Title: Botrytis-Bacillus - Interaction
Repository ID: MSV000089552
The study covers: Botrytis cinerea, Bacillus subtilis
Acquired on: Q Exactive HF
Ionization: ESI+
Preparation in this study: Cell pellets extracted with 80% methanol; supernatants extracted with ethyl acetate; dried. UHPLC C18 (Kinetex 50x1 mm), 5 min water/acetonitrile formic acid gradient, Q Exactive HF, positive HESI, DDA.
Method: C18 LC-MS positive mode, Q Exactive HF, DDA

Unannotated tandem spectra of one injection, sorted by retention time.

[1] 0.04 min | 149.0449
73.0474|0.387,75.0268|0.279,91.0580|1.000,93.0374|0.430,115.9702|0.216,116.9662|0.203,121.0284|0.318,121.0384|0.086,138.9865|0.104,149.0443|0.516

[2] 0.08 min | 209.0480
91.0733|0.116,143.9648|0.229,185.9279|0.216,203.9380|1.000

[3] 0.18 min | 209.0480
76.2700|0.119,100.8013|0.117,143.6419|0.122,143.9651|0.156,150.2840|0.133,203.9381|1.000

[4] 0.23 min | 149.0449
73.0472|0.391,75.0268|0.234,79.9495|0.088,89.8698|0.091,91.0579|1.000,93.0373|0.435,99.8994|0.089,115.9704|0.175,116.9655|0.107,121.0287|0.273,121.0382|0.079,149.0444|0.420

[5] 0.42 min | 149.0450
56.9654|0.206,62.0782|0.157,73.0473|0.563,75.0265|0.218,91.0580|1.000,93.0371|0.379,121.0285|0.746,121.0646|0.549,149.0445|0.731

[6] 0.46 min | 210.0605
55.9351|1.000,72.9377|0.066,90.9478|0.057,94.0621|0.040,116.9662|0.074,130.9821|0.464,144.9586|0.063,144.9975|0.714,150.0553|0.046,155.9865|0.059,156.9967|0.045,158.9737|0.047,162.9687|0.084,185.0290|0.589,187.0446|0.122

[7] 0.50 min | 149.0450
65.0393|0.157,73.0474|0.499,75.0269|0.195,91.0580|1.000,93.0369|0.395,121.0284|0.403,121.0650|0.298,149.0445|0.642

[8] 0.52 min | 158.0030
72.0814|0.061,78.9976|0.080,97.0080|0.360,106.9923|0.209,113.0599|0.050,125.0027|1.000

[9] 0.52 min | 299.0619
54.9760|0.040,63.0669|0.036,91.0576|0.079,123.0552|0.227,223.0103|0.044,223.0305|0.087,223.0514|0.047,266.9982|0.065,268.9985|0.053,281.0500|0.053,283.0278|0.185,285.0292|0.085,299.0619|1.000

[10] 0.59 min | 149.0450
65.0392|0.125,73.0473|0.418,75.0268|0.155,91.0580|1.000,93.0370|0.454,121.0292|0.467,121.0385|0.139,121.0650|0.184,149.0449|0.464

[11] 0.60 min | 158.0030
72.0814|0.047,78.9977|0.079,97.0080|0.345,106.9924|0.189,113.0600|0.046,125.0027|1.000

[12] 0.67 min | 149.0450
58.0903|0.099,65.0393|0.160,73.0474|0.477,75.0267|0.266,91.0580|1.000,93.0372|0.541,115.9695|0.106,121.0286|0.476,121.0650|0.240,149.0447|0.498

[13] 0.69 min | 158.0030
72.0815|0.053,78.9976|0.074,97.0080|0.352,106.9923|0.219,125.0027|1.000

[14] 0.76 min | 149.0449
65.0390|0.144,73.0473|0.417,75.0268|0.327,91.0579|1.000,93.0371|0.514,115.9704|0.178,121.0285|0.381,121.0383|0.130,121.0645|0.115,129.1536|0.091,138.9864|0.115,149.0447|0.583

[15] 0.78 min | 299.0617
57.0010|0.025,73.0473|0.033,75.0054|0.028,91.0577|0.061,123.0553|0.030,203.1245|0.037,281.0533|0.071,283.0298|0.216,285.0283|0.120,299.0618|1.000

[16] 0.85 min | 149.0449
59.8883|0.085,65.0393|0.106,73.0474|0.387,75.0268|0.236,83.1094|0.105,91.0579|1.000,93.0370|0.384,115.9701|0.200,121.0289|0.477,136.0006|0.101,149.0448|0.497

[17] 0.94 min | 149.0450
65.0392|0.147,73.0473|0.483,75.0266|0.231,91.0580|1.000,93.0371|0.482,115.9701|0.247,116.9661|0.142,121.0285|0.470,121.0381|0.075,121.0648|0.102,149.0448|0.550

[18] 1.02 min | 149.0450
53.9998|0.101,73.0474|0.601,75.0267|0.306,91.0579|1.000,93.0373|0.590,94.9077|0.100,95.1201|0.097,115.9703|0.205,116.9663|0.164,121.0284|0.407,121.0385|0.215,121.0639|0.125,143.9780|0.124,149.0444|0.641

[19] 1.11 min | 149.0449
65.0390|0.119,73.0475|0.400,75.0267|0.244,79.9499|0.085,91.0579|1.000,93.0372|0.408,115.9701|0.146,116.9668|0.193,121.0286|0.364,138.9864|0.128,149.0444|0.467

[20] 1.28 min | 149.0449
65.0392|0.148,73.0475|0.466,75.0267|0.226,88.0894|0.098,91.0578|1.000,93.0372|0.524,115.9703|0.245,116.9661|0.132,121.0286|0.444,121.0649|0.206,136.0020|0.099,149.0444|0.553

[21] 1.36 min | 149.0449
73.0474|0.382,75.0269|0.289,79.9493|0.134,91.0580|1.000,93.0374|0.483,115.9702|0.170,121.0286|0.320,121.0387|0.116,121.0651|0.173,138.9863|0.136,149.0444|0.540

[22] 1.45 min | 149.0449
65.0394|0.180,73.0474|0.458,75.0270|0.235,91.0579|1.000,93.0374|0.613,115.9697|0.279,116.9664|0.226,121.0287|0.393,121.0649|0.130,138.9863|0.172,149.0450|0.815

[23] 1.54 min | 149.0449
73.0473|0.512,75.0267|0.247,78.9955|0.094,91.0580|1.000,93.0372|0.525,105.0607|0.096,115.9701|0.260,116.9664|0.206,121.0286|0.561,121.0383|0.145,143.9761|0.165,149.0447|0.577

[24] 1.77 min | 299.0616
111.1342|0.036,223.0847|0.038,267.1131|0.105,281.0532|0.054,283.0295|0.176,285.0297|0.064,299.0614|1.000

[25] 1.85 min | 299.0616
91.0573|0.053,221.0707|0.071,221.0909|0.092,221.1114|0.052,223.0867|0.070,226.1044|0.042,255.1741|0.041,265.1440|0.037,267.1128|0.136,281.0536|0.045,283.0312|0.225,285.0267|0.116,299.0611|1.000

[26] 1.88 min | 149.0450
65.0392|0.187,73.0474|0.508,75.0267|0.342,91.0580|1.000,93.0372|0.565,115.9704|0.267,116.9659|0.178,121.0284|0.353,121.0381|0.126,121.0649|0.216,124.1167|0.095,149.0448|0.460

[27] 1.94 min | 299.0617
73.0474|0.044,91.0577|0.068,113.1388|0.039,166.0289|0.042,184.1122|0.042,223.0876|0.044,266.9999|0.045,267.1127|0.135,281.0527|0.054,283.0294|0.209,285.0274|0.111,299.0616|1.000

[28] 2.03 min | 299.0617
51.0323|0.040,51.8995|0.040,73.0475|0.051,85.0653|0.042,85.1082|0.050,91.0577|0.072,110.9089|0.044,138.9294|0.048,167.9332|0.051,221.2646|0.047,223.0873|0.092,266.9981|0.065,267.1134|0.286,281.0530|0.061,283.0289|0.271,285.0297|0.110,299.0615|1.000

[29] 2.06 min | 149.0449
65.0393|0.174,73.0474|0.358,75.0268|0.288,91.0579|1.000,93.0375|0.489,106.9909|0.089,115.9705|0.265,116.9659|0.178,121.0289|0.511,121.0649|0.111,138.9863|0.126,149.0446|0.592

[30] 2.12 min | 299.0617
73.0475|0.058,137.0520|0.042,165.9252|0.041,185.0707|0.077,211.0872|0.114,223.0863|0.394,249.1024|0.113,266.9974|0.053,267.1127|1.000,283.0309|0.149,285.0278|0.129,299.0614|0.974

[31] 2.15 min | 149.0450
73.0475|0.455,75.0267|0.296,76.0683|0.068,91.0580|1.000,93.0373|0.463,93.0706|0.071,115.9704|0.185,121.0290|0.344,121.0651|0.145,138.9860|0.101,149.0447|0.651

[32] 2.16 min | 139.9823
74.0969|0.053,80.9456|0.228,98.9559|0.064,116.9662|1.000,139.9821|0.521

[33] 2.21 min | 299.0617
185.0711|0.055,211.0859|0.063,222.9257|0.060,223.0871|0.283,249.1011|0.093,266.9988|0.059,267.1126|1.000,281.0516|0.052,283.0302|0.174,285.0279|0.117,299.0615|0.714

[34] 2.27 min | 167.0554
93.0702|0.360,115.9706|0.352,143.9766|0.386,146.1446|0.363,167.0556|1.000

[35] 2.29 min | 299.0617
91.0576|0.044,185.0714|0.067,211.0861|0.068,222.9227|0.090,222.9467|0.059,223.0865|0.319,249.1019|0.132,267.0005|0.055,267.1126|1.000,283.0292|0.092,285.0288|0.044,299.0618|0.556

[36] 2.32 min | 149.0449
58.0091|0.096,60.0672|0.114,73.0475|0.482,75.0266|0.283,91.0582|1.000,93.0372|0.542,115.9704|0.243,116.9670|0.125,117.8505|0.107,121.0284|0.471,149.0447|0.459

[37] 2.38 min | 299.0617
185.0703|0.057,211.0867|0.108,223.0864|0.328,249.1017|0.104,267.1126|1.000,283.0312|0.040,299.0620|0.216

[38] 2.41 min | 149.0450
55.9082|0.120,65.0390|0.103,73.0473|0.458,75.0268|0.119,91.0580|1.000,93.0375|0.631,115.9702|0.375,121.0286|0.427,149.0450|0.439

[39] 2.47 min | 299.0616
73.0476|0.070,74.0096|0.055,89.8850|0.055,116.0706|0.068,181.8168|0.057,223.0854|0.064,224.9225|0.161,238.1558|0.063,267.1125|0.192,271.1063|0.096,281.0907|0.133,283.0287|0.169,285.0260|0.081,299.0616|1.000

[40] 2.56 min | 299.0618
116.0708|0.065,119.8650|0.057,148.1110|0.063,215.2665|0.065,222.8173|0.074,222.8370|0.080,267.1116|0.060,283.0287|0.272,285.0277|0.129,299.0612|1.000

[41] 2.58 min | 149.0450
65.0392|0.203,73.0472|0.406,75.0266|0.276,91.0580|1.000,93.0369|0.419,107.0478|0.089,115.9701|0.187,121.0286|0.428,121.0384|0.097,149.0448|0.526

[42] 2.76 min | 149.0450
65.0393|0.169,65.0843|0.100,73.0473|0.328,75.0267|0.237,91.0580|1.000,93.0374|0.469,115.9706|0.181,116.9660|0.105,121.0292|0.529,121.0378|0.134,149.0467|0.461

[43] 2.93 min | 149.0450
60.0764|0.096,65.0392|0.151,73.0473|0.426,75.0268|0.300,91.0579|1.000,93.0377|0.463,115.9706|0.229,121.0286|0.687,121.0378|0.134,149.0452|0.420

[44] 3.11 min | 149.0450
57.0842|0.081,73.0475|0.257,75.0266|0.200,91.0580|1.000,93.0370|0.417,115.9701|0.194,116.9666|0.113,121.0286|0.354,149.0448|0.417

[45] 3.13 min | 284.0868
62.9824|1.000,67.0550|0.046,95.0497|0.041,170.0188|0.041,221.8479|0.047,221.8727|0.073,269.9770|0.054,284.0851|0.201

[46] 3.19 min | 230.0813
129.0701|0.100,156.0808|1.000,184.0758|0.569,212.0706|0.315

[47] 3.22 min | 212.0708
129.0700|0.176,156.0808|1.000,184.0757|0.330,212.0709|0.126

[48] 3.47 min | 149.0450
65.0393|0.191,73.0473|0.402,75.0265|0.333,79.0548|0.115,79.9492|0.132,91.0580|1.000,93.0369|0.440,115.9698|0.137,121.0287|0.538,149.0445|0.688

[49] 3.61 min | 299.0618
144.0686|0.119,162.0785|0.134,168.0007|0.098,190.8912|0.094,235.1241|0.117,253.1340|0.182,281.1281|0.261,283.0297|0.209,299.0612|1.000

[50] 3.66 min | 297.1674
52.9612|0.011,54.0834|0.013,56.9907|0.012,73.0473|0.016,86.0970|0.053,91.0577|0.040,105.0878|0.015,223.1307|0.026,225.0443|0.014,235.1656|0.033,266.9995|0.037,283.0296|0.124,297.1673|1.000

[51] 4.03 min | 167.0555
107.0856|0.514,149.0598|0.945,164.8050|0.418,167.0557|1.000
